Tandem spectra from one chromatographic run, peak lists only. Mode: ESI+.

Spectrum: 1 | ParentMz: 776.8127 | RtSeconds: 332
|peak_mz|I|
|---|---|
|281.0515|5272|
|341.0178|4935|
|355.0702|9743|
|371.1012|9999|
|429.0882|5228|
|445.1190|5907|
|503.1083|4412|
|593.4561|7126|
|717.4496|7416|
|741.1940|4420|

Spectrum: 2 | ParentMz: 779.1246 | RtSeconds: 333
|peak_mz|I|
|---|---|
|355.0696|5984|
|356.0699|7015|
|357.0685|7097|
|358.0676|4953|
|371.1017|6247|
|372.1028|7613|
|373.0996|7586|
|374.0995|5529|
|448.1189|5063|
|744.1950|9999|

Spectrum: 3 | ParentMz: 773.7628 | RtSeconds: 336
|peak_mz|I|
|---|---|
|184.0748|9999|
|590.4948|2767|
|601.5018|1571|
|601.5220|3840|
|713.4583|1902|
|713.4978|5135|
|714.4439|1522|
|714.4885|3425|
|715.5830|3808|
|755.4891|1565|

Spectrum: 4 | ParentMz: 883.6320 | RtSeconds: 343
|peak_mz|I|
|---|---|
|100.1143|785|
|184.0691|426|
|317.1443|447|
|489.2457|555|
|665.3002|647|
|665.3303|890|
|693.4813|991|
|817.4747|897|
|817.4996|807|
|883.6288|9999|

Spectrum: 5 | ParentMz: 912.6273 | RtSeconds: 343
|peak_mz|I|
|---|---|
|184.0733|1755|
|669.5074|415|
|718.5154|430|
|718.5403|515|
|718.5717|558|
|718.6043|927|
|793.4790|632|
|852.5431|1999|
|852.5748|655|
|854.5721|9999|

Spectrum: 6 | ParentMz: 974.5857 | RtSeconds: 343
|peak_mz|I|
|---|---|
|184.0726|1004|
|779.5405|349|
|780.5538|9999|
|974.5891|3496|

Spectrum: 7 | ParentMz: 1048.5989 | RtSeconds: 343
|peak_mz|I|
|---|---|
|184.0731|641|
|854.5709|9999|
|854.6340|291|
|988.5407|497|
|1048.6144|1220|

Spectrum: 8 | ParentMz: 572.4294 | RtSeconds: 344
|peak_mz|I|
|---|---|
|153.0619|387|
|165.0908|1235|
|191.1073|144|
|383.3665|817|
|429.3734|4216|
|429.4089|144|
|447.3855|2571|
|526.4229|319|
|554.4248|1252|
|572.4296|9999|

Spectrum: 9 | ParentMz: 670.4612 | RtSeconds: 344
|peak_mz|I|
|---|---|
|105.0700|1246|
|105.0799|425|
|111.0423|291|
|355.0624|1954|
|369.3556|1063|
|429.3790|860|
|495.2566|308|
|533.3897|319|
|547.3657|485|
|653.4407|9999|

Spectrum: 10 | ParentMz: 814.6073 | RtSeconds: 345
|peak_mz|I|
|---|---|
|184.0739|1929|
|631.4698|770|
|755.4587|929|
|756.5560|9999|
|814.6069|1949|

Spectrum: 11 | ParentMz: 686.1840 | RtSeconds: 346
|peak_mz|I|
|---|---|
|207.0293|436|
|223.0657|1293|
|267.0004|1774|
|281.0536|2888|
|297.0789|1218|
|355.0701|9999|
|371.1031|6972|
|429.0867|1971|
|430.0837|419|
|686.1827|9706|

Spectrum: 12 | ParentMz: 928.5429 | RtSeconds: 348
|peak_mz|I|
|---|---|
|355.0702|211|
|371.0931|166|
|526.3267|254|
|624.2912|579|
|647.5009|160|
|651.5352|2267|
|868.5225|586|
|869.4750|124|
|911.5660|460|
|928.5408|9999|

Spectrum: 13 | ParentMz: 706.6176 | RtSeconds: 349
|peak_mz|I|
|---|---|
|124.9988|241|
|184.0733|9999|
|185.0766|4404|
|186.0782|3265|
|187.0808|448|
|688.5804|607|
|704.3498|219|

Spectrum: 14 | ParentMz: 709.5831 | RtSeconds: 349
|peak_mz|I|
|---|---|
|125.0050|137|
|184.0752|789|
|185.0781|146|
|187.0764|272|
|496.5076|170|
|502.4986|274|
|526.5162|2232|
|648.4321|156|
|650.5118|3095|
|709.5821|9999|

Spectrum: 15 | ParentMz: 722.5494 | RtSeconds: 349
|peak_mz|I|
|---|---|
|184.0725|140|
|264.2723|543|
|280.2686|136|
|462.7968|177|
|502.5023|817|
|520.5065|762|
|682.4445|161|
|693.0049|1096|
|720.2663|331|
|722.5519|9999|

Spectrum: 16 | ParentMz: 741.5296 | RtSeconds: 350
|peak_mz|I|
|---|---|
|184.0724|415|
|415.0414|328|
|503.2927|453|
|542.4919|1714|
|558.4705|445|
|666.4754|565|
|682.4585|1354|
|682.4860|371|
|724.5251|434|
|741.5341|9999|

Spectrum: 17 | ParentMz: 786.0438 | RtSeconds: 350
|peak_mz|I|
|---|---|
|86.0988|258|
|124.9998|778|
|184.0735|9999|
|185.0836|884|
|186.0787|886|
|526.3314|1916|
|633.9304|935|
|786.0450|9242|

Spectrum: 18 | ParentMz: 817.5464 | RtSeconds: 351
|peak_mz|I|
|---|---|
|59.0616|809|
|184.0746|7807|
|219.1747|4028|
|679.4562|915|
|744.4527|958|
|788.6271|1971|
|805.5408|996|
|806.5714|1495|
|806.5901|1993|
|817.5488|9999|

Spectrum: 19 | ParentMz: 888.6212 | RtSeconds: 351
|peak_mz|I|
|---|---|
|341.3052|719|
|342.3095|651|
|627.5378|1780|
|628.5406|9999|
|830.5722|1348|

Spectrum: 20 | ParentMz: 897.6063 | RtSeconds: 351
|peak_mz|I|
|---|---|
|184.0740|2335|
|703.5773|9999|
|897.6063|1727|

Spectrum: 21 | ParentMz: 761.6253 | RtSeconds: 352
|peak_mz|I|
|---|---|
|184.0745|2893|
|185.0754|233|
|341.3001|316|
|701.3408|259|
|703.5738|9999|
|761.6326|1423|

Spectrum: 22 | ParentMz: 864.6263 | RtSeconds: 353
|peak_mz|I|
|---|---|
|184.0729|1496|
|604.5380|476|
|806.5710|9999|
|864.6250|1684|

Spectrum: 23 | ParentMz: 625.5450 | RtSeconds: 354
|peak_mz|I|
|---|---|
|59.0635|576|
|116.9718|1080|
|149.1196|305|
|195.0355|7442|
|222.0811|745|
|431.3484|1038|
|565.4583|6929|
|625.5523|9999|

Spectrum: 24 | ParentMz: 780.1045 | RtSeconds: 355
|peak_mz|I|
|---|---|
|184.0735|9999|
|281.0498|4380|
|285.0450|3531|
|357.0714|3554|
|373.0977|6664|
|430.0824|4336|
|431.0922|2170|
|447.1275|3979|
|506.1026|2821|
|745.1889|7701|

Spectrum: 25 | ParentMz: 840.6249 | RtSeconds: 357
|peak_mz|I|
|---|---|
|184.0734|1477|
|627.5332|228|
|782.5712|9999|
|822.6044|219|

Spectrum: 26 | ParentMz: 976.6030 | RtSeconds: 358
|peak_mz|I|
|---|---|
|184.0734|1013|
|782.5712|9999|
|976.6031|3928|

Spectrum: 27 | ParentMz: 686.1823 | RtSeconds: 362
|peak_mz|I|
|---|---|
|207.0313|369|
|223.0619|910|
|266.9991|1766|
|281.0509|2033|
|297.0826|853|
|355.0709|9999|
|371.1023|8515|
|429.0892|854|
|669.1550|337|
|686.1807|7001|

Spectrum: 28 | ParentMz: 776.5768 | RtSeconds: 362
|peak_mz|I|
|---|---|
|184.0735|1793|
|281.0521|911|
|341.0237|868|
|355.0682|2715|
|371.1032|1943|
|429.0889|1409|
|445.1165|1153|
|503.1116|534|
|604.5322|1180|
|776.5736|9999|

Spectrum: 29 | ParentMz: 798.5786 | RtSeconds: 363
|peak_mz|I|
|---|---|
|104.1085|147|
|125.0030|161|
|184.0724|1991|
|195.0015|151|
|474.9906|236|
|475.0035|472|
|613.0853|179|
|613.5325|447|
|767.5599|400|
|798.5880|9999|

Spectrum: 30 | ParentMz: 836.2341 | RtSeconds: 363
|peak_mz|I|
|---|---|
|184.0714|1016|
|207.0322|668|
|281.0500|562|
|341.0178|810|
|355.0699|3598|
|371.1006|2237|
|429.0870|2832|
|445.1288|1306|
|563.0861|551|
|836.2367|9999|

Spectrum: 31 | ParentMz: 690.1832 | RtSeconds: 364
|peak_mz|I|
|---|---|
|223.0685|1869|
|355.0735|2357|
|356.0752|3347|
|357.0668|7504|
|359.0644|3274|
|371.1032|2448|
|373.1001|5537|
|374.0997|2510|
|375.0931|3154|
|690.1827|9999|

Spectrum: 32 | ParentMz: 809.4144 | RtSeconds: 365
|peak_mz|I|
|---|---|
|124.9997|690|
|184.0730|9999|
|185.0756|2878|
|186.0773|1729|
|478.3278|316|
|496.3361|468|
|806.5668|4221|
|807.0140|481|

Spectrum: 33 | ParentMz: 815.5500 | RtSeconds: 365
|peak_mz|I|
|---|---|
|184.0734|2469|
|630.5477|250|
|806.5712|9999|
|806.6756|348|
|807.5748|7148|

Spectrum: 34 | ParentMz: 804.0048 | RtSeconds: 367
|peak_mz|I|
|---|---|
|86.0991|1115|
|125.0010|749|
|166.0623|447|
|184.0748|9999|
|198.0910|829|
|264.2687|432|
|732.6430|375|
|782.5674|1681|
|783.5699|1504|
|784.5774|680|

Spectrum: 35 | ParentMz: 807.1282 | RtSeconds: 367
|peak_mz|I|
|---|---|
|86.0981|243|
|125.0006|512|
|184.0735|9999|
|804.0172|469|

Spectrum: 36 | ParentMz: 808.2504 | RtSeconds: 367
|peak_mz|I|
|---|---|
|86.0976|206|
|125.0008|649|
|184.0734|9999|
|185.0767|1889|
|186.0780|307|
|614.1778|367|
|804.9946|256|
|806.0267|341|
|806.5781|209|

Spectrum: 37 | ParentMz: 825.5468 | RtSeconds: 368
|peak_mz|I|
|---|---|
|184.0728|392|
|478.3100|115|
|478.3296|786|
|550.3336|720|
|623.5151|1313|
|631.1764|330|
|697.4242|278|
|728.5790|118|
|767.5752|607|
|825.5480|9999|

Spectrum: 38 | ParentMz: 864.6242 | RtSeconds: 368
|peak_mz|I|
|---|---|
|184.0738|1350|
|806.5723|9999|
|864.6248|1335|

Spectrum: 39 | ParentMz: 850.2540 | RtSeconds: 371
|peak_mz|I|
|---|---|
|266.9994|1557|
|281.0518|2761|
|341.0186|3161|
|355.0710|9999|
|371.1021|7006|
|429.0898|3864|
|445.1214|4287|
|503.1085|1271|
|815.2164|3064|
|850.2538|9462|

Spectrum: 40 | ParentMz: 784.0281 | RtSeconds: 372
|peak_mz|I|
|---|---|
|86.0983|253|
|125.0005|563|
|184.0741|9999|
|185.0767|1906|
|781.0856|497|

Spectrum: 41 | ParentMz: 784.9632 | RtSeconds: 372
|peak_mz|I|
|---|---|
|86.0983|226|
|125.0005|509|
|184.0739|9999|
|185.0767|2801|
|186.0779|1077|
|782.0888|433|

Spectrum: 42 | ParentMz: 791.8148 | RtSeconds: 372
|peak_mz|I|
|---|---|
|184.0735|5052|
|185.0762|530|
|575.5004|427|
|650.5357|227|
|758.5657|435|
|782.5695|9737|
|783.5728|9999|

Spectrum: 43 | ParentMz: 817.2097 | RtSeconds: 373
|peak_mz|I|
|---|---|
|184.0742|1687|
|281.0562|1307|
|282.0555|552|
|355.0683|4365|
|356.0723|1084|
|357.0690|1396|
|505.1032|554|
|758.5696|9999|
|759.5762|2263|
|817.2105|3000|

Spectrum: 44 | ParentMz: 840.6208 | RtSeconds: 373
|peak_mz|I|
|---|---|
|184.0745|1894|
|780.0813|239|
|782.5715|9999|
|840.6238|1133|

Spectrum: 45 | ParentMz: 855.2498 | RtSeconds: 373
|peak_mz|I|
|---|---|
|357.0695|1791|
|358.0653|1489|
|359.0714|1229|
|371.1030|976|
|372.1013|866|
|373.0988|1223|
|374.0979|995|
|432.0864|837|
|820.2063|1209|
|855.2430|9999|

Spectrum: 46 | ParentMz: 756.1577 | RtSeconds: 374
|peak_mz|I|
|---|---|
|125.0032|1230|
|184.0732|9999|

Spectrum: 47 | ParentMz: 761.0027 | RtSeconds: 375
|peak_mz|I|
|---|---|
|86.0983|235|
|125.0001|462|
|184.0736|9999|
|185.0767|2955|
|186.0780|1149|
|758.1655|240|

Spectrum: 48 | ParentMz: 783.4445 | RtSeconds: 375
|peak_mz|I|
|---|---|
|125.0002|336|
|184.0739|9999|
|185.0766|1523|
|781.0945|583|

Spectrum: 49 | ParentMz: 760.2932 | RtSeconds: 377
|peak_mz|I|
|---|---|
|125.0004|386|
|184.0736|9999|
|185.0767|1996|
|186.0784|436|
|497.3440|211|
|757.1693|212|

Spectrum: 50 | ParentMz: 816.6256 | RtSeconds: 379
|peak_mz|I|
|---|---|
|184.0735|2230|
|758.5706|9999|
|808.5844|659|

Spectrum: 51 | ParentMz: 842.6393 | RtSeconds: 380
|peak_mz|I|
|---|---|
|184.0734|1758|
|784.5859|9999|
|842.6329|2759|

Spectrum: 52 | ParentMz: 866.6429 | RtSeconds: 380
|peak_mz|I|
|---|---|
|184.0732|1409|
|808.5858|9999|
|866.6417|1356|

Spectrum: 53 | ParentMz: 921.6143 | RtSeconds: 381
|peak_mz|I|
|---|---|
|184.0688|406|
|219.1809|531|
|467.2741|970|
|504.3457|403|
|808.6010|170|
|903.6009|539|
|921.6167|9999|

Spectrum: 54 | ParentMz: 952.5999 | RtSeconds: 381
|peak_mz|I|
|---|---|
|184.0730|1231|
|758.5675|9999|
|952.5983|1975|

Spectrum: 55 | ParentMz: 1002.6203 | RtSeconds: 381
|peak_mz|I|
|---|---|
|184.0732|1018|
|808.5880|9999|
|1002.6144|2164|

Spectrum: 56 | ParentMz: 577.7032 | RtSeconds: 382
|peak_mz|I|
|---|---|
|577.5052|9999|
|577.5311|1064|

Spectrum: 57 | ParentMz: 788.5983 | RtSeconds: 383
|peak_mz|I|
|---|---|
|124.9991|142|
|184.0728|1982|
|185.0755|407|
|186.0763|507|
|187.0818|83|
|579.5358|105|
|603.5357|1614|
|784.5870|708|
|786.1069|133|
|788.5988|9999|

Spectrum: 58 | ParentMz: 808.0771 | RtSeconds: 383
|peak_mz|I|
|---|---|
|125.0003|893|
|184.0729|9999|
|185.0759|588|
|748.4918|835|
|805.0539|613|
|805.9995|575|
|806.0317|921|
|806.0824|883|
|806.5739|707|
|808.0716|2261|

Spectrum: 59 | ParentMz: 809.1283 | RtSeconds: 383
|peak_mz|I|
|---|---|
|86.0985|218|
|125.0002|488|
|184.0732|9999|
|806.0246|352|

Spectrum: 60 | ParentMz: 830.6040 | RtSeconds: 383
|peak_mz|I|
|---|---|
|146.9807|500|
|184.0727|389|
|625.5240|928|
|647.5009|9832|
|771.4965|9999|
|827.9384|509|

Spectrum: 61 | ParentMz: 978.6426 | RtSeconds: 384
|peak_mz|I|
|---|---|
|184.0735|1052|
|784.5875|9999|

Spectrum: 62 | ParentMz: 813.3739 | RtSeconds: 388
|peak_mz|I|
|---|---|
|184.0731|3191|
|185.0767|1146|
|186.0782|923|
|341.3048|447|
|627.5344|1728|
|627.5882|337|
|628.5379|9999|
|640.1068|340|
|798.5927|633|
|808.5836|535|

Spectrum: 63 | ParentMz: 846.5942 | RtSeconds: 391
|peak_mz|I|
|---|---|
|124.9991|62|
|162.9545|121|
|184.0728|1932|
|397.3884|79|
|663.4669|195|
|787.4689|1442|
|787.5172|131|
|834.6000|114|
|843.9297|76|
|846.6004|9999|

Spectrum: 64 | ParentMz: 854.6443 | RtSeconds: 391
|peak_mz|I|
|---|---|
|184.0724|1488|
|796.5847|9999|
|854.6360|1831|

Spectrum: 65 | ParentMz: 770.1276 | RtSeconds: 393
|peak_mz|I|
|---|---|
|86.1011|208|
|125.0008|418|
|184.0732|9999|
|185.0757|1881|
|478.3256|725|
|767.1504|311|

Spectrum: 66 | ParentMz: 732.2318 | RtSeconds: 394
|peak_mz|I|
|---|---|
|86.0972|205|
|125.0010|495|
|184.0727|9999|
|590.5163|1076|

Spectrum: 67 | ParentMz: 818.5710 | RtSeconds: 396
|peak_mz|I|
|---|---|
|184.0737|9999|
|635.5027|930|
|759.4997|1160|
|760.5872|7803|
|816.0067|378|

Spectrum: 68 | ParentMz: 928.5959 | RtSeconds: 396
|peak_mz|I|
|---|---|
|184.0735|1266|
|734.5699|9999|
|928.6018|2751|

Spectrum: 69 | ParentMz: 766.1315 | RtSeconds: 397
|peak_mz|I|
|---|---|
|123.1176|255|
|184.0739|7645|
|186.0811|313|
|328.2835|416|
|579.5426|1382|
|580.5390|9999|
|625.5187|5086|
|625.5613|574|

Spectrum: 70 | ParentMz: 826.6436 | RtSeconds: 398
|peak_mz|I|
|---|---|
|184.0730|2024|
|185.0828|264|
|641.5690|225|
|768.5913|9999|
|808.5935|230|

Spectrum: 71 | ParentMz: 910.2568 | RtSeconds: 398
|peak_mz|I|
|---|---|
|281.0523|1842|
|355.0774|4555|
|415.0434|1567|
|429.0841|3261|
|475.0043|1197|
|563.0708|2346|
|637.1028|3974|
|797.4948|3620|
|875.1875|3466|
|910.2585|9999|

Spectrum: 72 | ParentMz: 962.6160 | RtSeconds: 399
|peak_mz|I|
|---|---|
|184.0738|1413|
|768.5919|9999|
|962.6145|2047|

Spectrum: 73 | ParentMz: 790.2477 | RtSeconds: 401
|peak_mz|I|
|---|---|
|184.0740|2413|
|237.0819|6420|
|355.0782|5239|
|429.0803|5068|
|445.1216|8324|
|479.3220|1947|
|503.1122|1994|
|605.5527|6977|
|741.1885|2420|
|790.2503|9999|

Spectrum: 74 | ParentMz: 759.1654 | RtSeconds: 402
|peak_mz|I|
|---|---|
|124.9979|941|
|184.0713|9999|
|185.0766|458|
|371.1005|216|

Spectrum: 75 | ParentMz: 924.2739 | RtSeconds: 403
|peak_mz|I|
|---|---|
|266.9990|1664|
|281.0510|2981|
|341.0182|3796|
|355.0703|9267|
|371.1013|9999|
|429.0887|9169|
|445.1201|6616|
|503.1075|1620|
|889.2344|4765|
|924.2709|8866|

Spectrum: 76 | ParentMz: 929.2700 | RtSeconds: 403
|peak_mz|I|
|---|---|
|355.0696|746|
|356.0707|591|
|357.0681|1046|
|358.0686|688|
|373.0990|936|
|374.0994|622|
|431.0871|701|
|432.0876|674|
|894.2314|1276|
|929.2621|9999|

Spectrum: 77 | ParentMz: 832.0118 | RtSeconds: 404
|peak_mz|I|
|---|---|
|125.0009|215|
|184.0745|4089|
|184.0867|784|
|466.3910|1249|
|649.5308|982|
|810.6088|6464|
|811.6143|9999|

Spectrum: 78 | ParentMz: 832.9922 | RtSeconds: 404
|peak_mz|I|
|---|---|
|146.9821|744|
|184.0736|1249|
|469.2650|725|
|489.2409|339|
|627.5192|544|
|647.4510|355|
|649.5173|9999|
|649.5675|488|
|773.5147|9762|
|829.9854|884|

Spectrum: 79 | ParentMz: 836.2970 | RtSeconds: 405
|peak_mz|I|
|---|---|
|86.0979|225|
|125.0006|550|
|184.0733|9999|
|185.0767|1809|
|832.9319|236|
|834.6057|474|

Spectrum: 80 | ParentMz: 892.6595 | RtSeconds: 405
|peak_mz|I|
|---|---|
|184.0736|1322|
|431.0864|286|
|506.3568|206|
|526.3284|210|
|832.5785|430|
|834.6039|9999|
|892.6542|1742|

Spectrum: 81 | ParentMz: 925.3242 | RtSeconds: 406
|peak_mz|I|
|---|---|
|341.0191|3788|
|355.0706|9999|
|356.0717|6787|
|371.1023|8575|
|372.1025|6007|
|429.0891|6759|
|430.0899|6075|
|445.1205|4720|
|446.1221|4688|
|890.2370|7563|

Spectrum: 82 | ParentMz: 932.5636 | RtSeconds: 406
|peak_mz|I|
|---|---|
|281.0553|3346|
|282.0502|2851|
|341.0240|7561|
|355.0690|6766|
|356.0738|6212|
|429.0883|3245|
|430.0935|2940|
|446.1235|2481|
|897.2222|3519|
|932.5688|9999|

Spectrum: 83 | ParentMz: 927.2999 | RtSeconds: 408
|peak_mz|I|
|---|---|
|341.0222|5735|
|355.0729|8651|
|356.0726|8139|
|357.0670|7270|
|371.1008|7981|
|372.1037|8054|
|373.0999|5365|
|430.0877|5276|
|431.0895|5280|
|892.2349|9999|

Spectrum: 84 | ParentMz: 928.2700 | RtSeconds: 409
|peak_mz|I|
|---|---|
|355.0709|1120|
|357.0669|1500|
|371.1003|706|
|372.1028|837|
|373.0988|863|
|430.0916|1133|
|431.0829|1248|
|432.0910|882|
|893.2300|2171|
|928.2684|9999|

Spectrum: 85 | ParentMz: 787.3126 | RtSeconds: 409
|peak_mz|I|
|---|---|
|86.0984|215|
|125.0003|492|
|184.0734|9999|
|185.0755|944|
|785.1041|322|

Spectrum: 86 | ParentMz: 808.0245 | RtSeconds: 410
|peak_mz|I|
|---|---|
|125.0024|1186|
|184.0725|9999|
|185.0788|980|
|286.9623|215|
|502.3244|569|
|625.5196|317|
|786.6007|4819|
|787.6044|5878|
|788.5953|1604|

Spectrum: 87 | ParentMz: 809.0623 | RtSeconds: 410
|peak_mz|I|
|---|---|
|86.0986|320|
|125.0047|321|
|146.9822|279|
|184.0737|9999|
|185.0789|352|
|603.5349|2189|
|625.5183|5052|
|625.5494|791|
|749.5068|3508|
|749.5349|1777|

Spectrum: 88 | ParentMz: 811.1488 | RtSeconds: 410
|peak_mz|I|
|---|---|
|86.0984|347|
|125.0003|757|
|184.0737|9999|
|808.0309|553|

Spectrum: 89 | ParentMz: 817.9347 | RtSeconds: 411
|peak_mz|I|
|---|---|
|184.0710|1447|
|502.3335|7556|
|506.3585|9999|
|526.3302|6877|
|603.5306|1606|
|627.5380|3626|
|665.4592|1687|
|675.4377|3339|
|758.5422|1501|
|769.5179|1814|

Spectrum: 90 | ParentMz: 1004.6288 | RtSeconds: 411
|peak_mz|I|
|---|---|
|184.0731|1172|
|810.6023|9999|
|1004.6347|1940|

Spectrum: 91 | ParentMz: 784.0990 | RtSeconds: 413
|peak_mz|I|
|---|---|
|125.0004|463|
|184.0737|9999|
|185.0781|855|
|281.0488|383|
|281.0623|479|
|326.9659|207|
|781.1238|239|

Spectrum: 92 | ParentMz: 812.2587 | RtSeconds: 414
|peak_mz|I|
|---|---|
|86.0978|245|
|125.0002|533|
|184.0735|9999|
|185.0767|1777|
|809.0349|445|

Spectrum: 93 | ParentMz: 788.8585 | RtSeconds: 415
|peak_mz|I|
|---|---|
|125.0002|381|
|184.0734|9999|
|185.0764|3524|
|186.0776|1444|
|786.0980|872|

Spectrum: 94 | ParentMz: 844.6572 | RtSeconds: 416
|peak_mz|I|
|---|---|
|184.0731|1434|
|786.6016|9999|
|844.6542|2519|

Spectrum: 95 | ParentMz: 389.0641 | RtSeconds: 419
|peak_mz|I|
|---|---|
|116.9681|3720|
|134.9789|446|
|152.9879|294|
|195.0352|9999|
|371.0551|1870|
|389.0630|405|

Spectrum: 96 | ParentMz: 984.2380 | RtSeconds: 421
|peak_mz|I|
|---|---|
|281.0507|923|
|341.0189|660|
|355.0694|1208|
|371.1052|1050|
|429.0893|1058|
|445.1183|886|
|653.1306|856|
|727.1519|742|
|949.1911|647|
|984.2460|9999|

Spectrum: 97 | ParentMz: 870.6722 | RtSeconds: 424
|peak_mz|I|
|---|---|
|184.0730|1560|
|812.6163|9999|
|870.6695|1722|

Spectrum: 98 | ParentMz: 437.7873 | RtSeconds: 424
|peak_mz|I|
|---|---|
|86.0986|519|
|125.0016|295|
|166.0632|397|
|323.2272|1028|
|368.0505|253|
|369.2106|9999|
|437.7866|1656|

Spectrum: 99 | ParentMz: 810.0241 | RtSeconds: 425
|peak_mz|I|
|---|---|
|124.9976|359|
|184.0733|9999|
|616.1807|1693|
|626.5214|803|
|750.5317|660|

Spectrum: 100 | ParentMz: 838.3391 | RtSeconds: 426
|peak_mz|I|
|---|---|
|125.0003|549|
|184.0739|9999|
|185.0770|1843|
|186.0791|243|
|834.9819|288|
|835.9633|341|
|836.6061|419|

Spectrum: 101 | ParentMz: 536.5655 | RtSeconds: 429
|peak_mz|I|
|---|---|
|253.2733|1030|
|254.2748|578|
|264.2688|5349|
|265.2722|9999|
|266.2753|5259|
|282.2806|649|
|283.2823|1140|
|284.2868|812|
|506.5233|598|
|518.5190|2285|

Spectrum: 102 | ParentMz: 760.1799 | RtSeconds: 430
|peak_mz|I|
|---|---|
|184.0725|9999|
|223.0620|684|
|281.0477|767|
|297.0796|631|
|355.0692|1466|
|371.1003|4257|
|429.0871|4090|
|445.1151|966|
|503.1480|616|
|741.6179|499|

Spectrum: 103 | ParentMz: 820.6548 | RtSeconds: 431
|peak_mz|I|
|---|---|
|184.0731|2668|
|761.5400|286|
|762.6027|9999|

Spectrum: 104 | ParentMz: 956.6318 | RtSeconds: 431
|peak_mz|I|
|---|---|
|184.0730|1130|
|762.6014|9999|
|956.6295|2549|

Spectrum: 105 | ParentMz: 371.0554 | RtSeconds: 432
|peak_mz|I|
|---|---|
|73.0496|1257|
|195.0366|685|
|248.9891|359|
|250.9671|962|
|265.0213|291|
|266.9990|6733|
|281.0508|1095|
|285.0098|585|
|355.0703|9999|
|371.0558|375|

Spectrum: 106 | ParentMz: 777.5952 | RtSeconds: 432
|peak_mz|I|
|---|---|
|184.0760|2911|
|185.0762|964|
|385.2762|9456|
|386.2771|9999|
|388.2859|930|
|392.2913|2151|
|393.2935|3224|
|509.2965|1492|
|636.5347|2145|
|759.5437|1172|

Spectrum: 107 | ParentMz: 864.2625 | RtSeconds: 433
|peak_mz|I|
|---|---|
|237.0785|1282|
|281.0503|1354|
|341.0188|872|
|355.0736|4533|
|371.1007|1926|
|371.1208|567|
|429.0963|1167|
|445.1204|2153|
|815.2136|3349|
|864.2635|9999|

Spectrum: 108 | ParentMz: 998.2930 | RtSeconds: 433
|peak_mz|I|
|---|---|
|281.0520|2715|
|341.0189|2763|
|355.0712|6503|
|371.1025|7973|
|429.0901|6137|
|445.1214|5517|
|503.1087|3286|
|519.1400|1207|
|963.2535|4145|
|998.2907|9999|

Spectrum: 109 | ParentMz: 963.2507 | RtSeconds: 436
|peak_mz|I|
|---|---|
|125.0017|778|
|184.0734|9374|
|281.0512|2629|
|341.0138|1305|
|355.0682|2181|
|429.0871|3701|
|503.1016|3112|
|524.3682|653|
|838.6340|9999|
|963.2484|4838|

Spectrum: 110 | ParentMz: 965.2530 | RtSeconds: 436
|peak_mz|I|
|---|---|
|281.0500|3010|
|341.0168|1439|
|355.0690|1543|
|357.0674|1420|
|429.0870|3134|
|431.0822|2568|
|503.1169|1736|
|504.1232|2307|
|505.1138|3440|
|965.2588|9999|

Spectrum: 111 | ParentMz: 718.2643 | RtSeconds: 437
|peak_mz|I|
|---|---|
|135.1169|2087|
|151.1543|736|
|175.1450|792|
|263.2354|971|
|317.2724|711|
|337.2717|9999|
|579.5358|1442|
|599.4854|489|
|599.5089|1221|
|611.2754|1481|

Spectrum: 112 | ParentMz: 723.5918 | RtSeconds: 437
|peak_mz|I|
|---|---|
|580.5381|2573|
|581.5411|2096|
|582.5447|9999|

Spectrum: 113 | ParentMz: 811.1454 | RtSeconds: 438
|peak_mz|I|
|---|---|
|125.0013|445|
|184.0735|9999|
|616.1841|543|
|617.1784|2184|
|627.5300|710|
|751.5209|1044|
|752.5367|298|
|788.6223|336|
|793.6498|361|
|809.0839|271|

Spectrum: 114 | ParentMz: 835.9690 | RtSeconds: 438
|peak_mz|I|
|---|---|
|184.0733|5434|
|355.0701|4162|
|356.0700|2124|
|357.0690|2883|
|371.1026|3760|
|372.1021|2307|
|373.0995|3208|
|445.1203|2532|
|652.5917|6207|
|776.5833|9999|

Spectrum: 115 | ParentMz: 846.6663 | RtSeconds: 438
|peak_mz|I|
|---|---|
|184.0734|1904|
|788.6156|9999|

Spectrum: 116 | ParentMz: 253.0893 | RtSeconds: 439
|peak_mz|I|
|---|---|
|59.0638|4113|
|88.9380|234|
|114.9530|305|
|116.9684|7675|
|134.9802|520|
|152.9892|308|
|195.0370|9999|
|253.0902|821|

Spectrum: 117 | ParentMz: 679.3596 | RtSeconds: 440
|peak_mz|I|
|---|---|
|59.0630|1022|
|531.0325|613|
|619.1458|662|
|619.1773|3308|
|619.2102|662|
|679.3655|9999|

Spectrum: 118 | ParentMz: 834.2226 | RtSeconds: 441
|peak_mz|I|
|---|---|
|223.0635|598|
|266.9986|686|
|281.0515|1221|
|297.0824|435|
|341.0180|1142|
|355.0700|4587|
|371.1016|5180|
|429.0887|2029|
|445.1198|2546|
|834.2204|9999|

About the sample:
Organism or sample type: Rattus norvegicus
Sample: material: plasma; method: QTOF positive mode
Project: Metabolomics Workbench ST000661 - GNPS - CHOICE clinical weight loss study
